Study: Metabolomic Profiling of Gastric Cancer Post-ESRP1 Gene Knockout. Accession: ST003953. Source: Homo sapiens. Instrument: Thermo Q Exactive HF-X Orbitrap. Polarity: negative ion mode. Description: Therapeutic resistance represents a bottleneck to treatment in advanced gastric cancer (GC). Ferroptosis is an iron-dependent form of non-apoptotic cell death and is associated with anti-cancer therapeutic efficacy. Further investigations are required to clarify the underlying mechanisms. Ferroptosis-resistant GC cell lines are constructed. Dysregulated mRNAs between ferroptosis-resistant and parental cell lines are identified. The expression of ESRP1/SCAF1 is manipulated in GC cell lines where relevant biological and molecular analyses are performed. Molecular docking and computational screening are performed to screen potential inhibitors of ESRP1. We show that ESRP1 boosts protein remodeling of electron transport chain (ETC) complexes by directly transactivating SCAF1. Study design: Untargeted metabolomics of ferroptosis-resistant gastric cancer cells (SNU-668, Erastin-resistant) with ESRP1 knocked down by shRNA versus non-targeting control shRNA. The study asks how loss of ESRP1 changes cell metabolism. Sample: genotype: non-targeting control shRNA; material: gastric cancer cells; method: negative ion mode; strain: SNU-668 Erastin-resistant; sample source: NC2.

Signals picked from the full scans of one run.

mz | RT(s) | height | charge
108.9008 | 387 | 3.6e6 | -
200.8048 | 387 | 1.7e6 | -
577.3433 | 387 | 1.7e6 | 1
115.9418 | 387 | 1.0e6 | -
197.8181 | 387 | 9.7e5 | -
604.3627 | 387 | 7.4e5 | -
466.0890 | 387 | 5.7e5 | -
551.3279 | 387 | 3.7e5 | -
190.0537 | 387 | 3.2e5 | -
325.2744 | 387 | 2.3e6 | 1
305.2482 | 387 | 6.8e5 | -
361.2513 | 387 | 5.6e5 | -
160.9346 | 387 | 5.4e5 | -
428.0738 | 387 | 3.7e5 | -
127.8693 | 387 | 2.8e5 | -
259.8156 | 387 | 2.8e5 | -
211.9461 | 388 | 9.5e5 | -
817.5334 | 388 | 7.2e5 | -
145.0497 | 388 | 4.8e5 | -
468.0865 | 388 | 4.4e5 | -
381.2464 | 388 | 4.2e5 | -
169.8626 | 388 | 2.5e6 | -
171.8597 | 388 | 1.7e6 | -
184.9266 | 388 | 1.0e6 | -
816.5307 | 388 | 8.1e5 | -
195.7997 | 388 | 7.0e5 | -
826.5594 | 388 | 6.3e5 | 1
492.1066 | 388 | 5.7e5 | -
494.1040 | 388 | 5.0e5 | -
146.9577 | 388 | 4.6e5 | -
199.7935 | 388 | 4.4e5 | -
833.5173 | 388 | 4.1e5 | -
195.8017 | 388 | 3.8e5 | -
331.2639 | 388 | 3.4e5 | -
444.0675 | 388 | 3.3e5 | -
847.5805 | 388 | 2.9e5 | -
182.9293 | 389 | 2.0e6 | -
183.8338 | 389 | 1.2e6 | -
423.3263 | 389 | 6.6e5 | -
700.5279 | 389 | 5.6e5 | -
524.2984 | 389 | 9.7e5 | -
344.7301 | 389 | 8.7e5 | -
522.2720 | 389 | 6.0e5 | -
859.5336 | 389 | 3.1e5 | -
335.2356 | 389 | 1.3e6 | -
197.7965 | 389 | 9.3e5 | -
75.0076 | 389 | 3.1e5 | -
489.2766 | 390 | 3.1e6 | 1
177.8440 | 390 | 2.3e6 | -
283.1102 | 390 | 1.5e6 | 1
416.0738 | 390 | 1.5e6 | -
418.0706 | 390 | 1.4e6 | -
600.3224 | 390 | 1.3e6 | -
355.1579 | 390 | 1.2e6 | -
362.2543 | 390 | 6.5e5 | -
390.2679 | 390 | 6.5e5 | -
337.2324 | 390 | 5.6e5 | -
182.9878 | 390 | 5.5e5 | -
420.0680 | 390 | 4.8e5 | -
136.9211 | 390 | 3.9e5 | -
400.1470 | 390 | 3.5e6 | 1
381.1734 | 390 | 2.8e6 | 1
156.8649 | 390 | 2.7e6 | -
101.9326 | 390 | 2.4e6 | -
176.8358 | 390 | 1.7e6 | -
223.8854 | 390 | 1.7e6 | -
117.9353 | 390 | 1.5e6 | -
419.1213 | 390 | 8.6e5 | -
173.8419 | 390 | 7.2e5 | -
175.8390 | 390 | 6.5e5 | -
134.8875 | 390 | 6.2e5 | -
134.8992 | 390 | 4.7e5 | -
217.8957 | 390 | 4.2e5 | -
153.8326 | 390 | 4.0e5 | -
462.6443 | 390 | 4.0e5 | -
386.7147 | 390 | 3.7e5 | -
178.8434 | 390 | 3.3e5 | -
178.8331 | 390 | 3.0e5 | -
139.0060 | 391 | 1.8e6 | -
446.0830 | 391 | 1.3e6 | -
393.2774 | 391 | 1.1e6 | -
195.8628 | 391 | 9.2e5 | -
243.7548 | 391 | 8.0e5 | -
199.8584 | 391 | 5.6e5 | -
395.2742 | 391 | 4.8e5 | -
152.8712 | 391 | 4.7e5 | -
255.2328 | 391 | 4.4e5 | -
327.2536 | 391 | 4.0e5 | -
478.6177 | 391 | 3.6e5 | -
98.9480 | 391 | 3.5e5 | -
148.9488 | 391 | 3.5e5 | -
657.2780 | 391 | 3.2e5 | -
153.9034 | 391 | 3.1e5 | -
147.0289 | 391 | 3.0e5 | -
238.9313 | 391 | 2.9e5 | -
102.9309 | 391 | 6.6e5 | -
288.7690 | 391 | 6.5e5 | -
324.7621 | 391 | 5.7e5 | -
458.6501 | 391 | 5.2e5 | -
86.0060 | 391 | 5.0e5 | -
416.1420 | 391 | 4.4e5 | -
117.0183 | 391 | 4.0e5 | -
520.6024 | 391 | 4.0e5 | -
518.6055 | 391 | 3.8e5 | -
228.9024 | 391 | 3.8e5 | -
288.8585 | 391 | 3.1e5 | -
159.9781 | 392 | 3.3e6 | -
134.8963 | 392 | 1.6e6 | -
326.7592 | 392 | 9.5e5 | -
134.8882 | 392 | 5.1e5 | -
170.8701 | 392 | 4.4e5 | -
404.6856 | 392 | 3.4e5 | -
779.5183 | 392 | 2.8e5 | -
599.3191 | 392 | 3.4e6 | -
146.9990 | 392 | 1.1e6 | -
195.7997 | 392 | 5.3e5 | -
170.9435 | 392 | 5.3e5 | -
476.6208 | 392 | 4.7e5 | -
416.6656 | 392 | 4.6e5 | -
413.7333 | 392 | 4.2e5 | -
170.8628 | 392 | 4.2e5 | -
503.6401 | 392 | 4.0e5 | -
375.2245 | 392 | 3.9e5 | -
425.7135 | 392 | 3.6e5 | -
545.6244 | 392 | 3.4e5 | -
303.0919 | 392 | 3.3e5 | -
192.9582 | 392 | 3.3e5 | -
723.5208 | 392 | 3.2e5 | -
218.1029 | 392 | 3.0e5 | -
132.9506 | 392 | 2.8e5 | -
197.8181 | 393 | 7.9e5 | -
852.5750 | 393 | 5.7e5 | 1
125.8722 | 393 | 4.2e5 | -
165.9391 | 393 | 3.8e5 | -
752.4990 | 393 | 3.8e5 | -
172.8671 | 393 | 3.5e5 | -
217.8650 | 393 | 3.4e5 | -
185.8649 | 393 | 3.4e5 | -
180.9723 | 393 | 2.9e5 | -
248.9213 | 393 | 2.8e5 | -
353.3055 | 393 | 8.7e5 | -
327.2902 | 393 | 6.5e5 | -
842.5460 | 393 | 6.2e5 | -
843.5491 | 393 | 5.8e5 | 1
778.5146 | 393 | 5.2e5 | -
197.8162 | 393 | 4.6e5 | -
153.9024 | 393 | 4.1e5 | -
470.7029 | 393 | 3.4e5 | -
236.8446 | 393 | 3.2e5 | -
115.8971 | 394 | 1.1e6 | -
218.9648 | 394 | 3.7e5 | -
411.7366 | 394 | 3.5e5 | -
330.7532 | 394 | 3.3e5 | -
519.6135 | 394 | 3.1e5 | -
353.7782 | 394 | 7.1e5 | -
328.7563 | 394 | 6.3e5 | -
358.7071 | 394 | 5.4e5 | -
398.7680 | 394 | 3.0e5 | -
230.8994 | 394 | 2.9e5 | -
516.6084 | 394 | 2.8e5 | -
558.3326 | 395 | 7.4e5 | -
508.3397 | 395 | 6.4e5 | -
146.9708 | 395 | 5.3e5 | -
170.8540 | 395 | 3.2e5 | -
363.8345 | 395 | 3.1e5 | -
321.8227 | 395 | 2.9e5 | -
129.9748 | 395 | 3.3e6 | -
342.7330 | 395 | 9.1e5 | -
146.9719 | 395 | 6.3e5 | -
360.7042 | 395 | 5.5e5 | -
346.7273 | 395 | 4.2e5 | -
454.7292 | 395 | 4.0e5 | -
568.3603 | 395 | 3.2e5 | -
528.6614 | 395 | 3.2e5 | -
210.9493 | 396 | 7.0e5 | -
429.7072 | 396 | 5.8e5 | -
474.6237 | 396 | 4.2e5 | -
501.6427 | 396 | 3.9e5 | -
456.7266 | 396 | 3.6e5 | -
242.7900 | 396 | 3.4e5 | -
561.5981 | 396 | 3.3e5 | -
514.6846 | 396 | 3.2e5 | -
277.8744 | 396 | 3.1e5 | -
473.2818 | 396 | 1.4e6 | -
272.7949 | 396 | 6.9e5 | -
228.8129 | 396 | 6.1e5 | -
400.6914 | 396 | 5.6e5 | -
402.6887 | 396 | 5.3e5 | -
384.7176 | 396 | 4.1e5 | -
447.6781 | 396 | 3.2e5 | -
138.0187 | 396 | 2.8e5 | -
180.8989 | 397 | 3.7e5 | -
559.6014 | 397 | 3.1e5 | -
474.2849 | 398 | 6.8e5 | -
197.7966 | 398 | 6.3e5 | -
744.5524 | 398 | 4.3e5 | -
795.4935 | 398 | 3.9e5 | -
444.1049 | 398 | 1.7e6 | -
446.1018 | 398 | 1.6e6 | 1
402.1626 | 398 | 9.5e5 | -
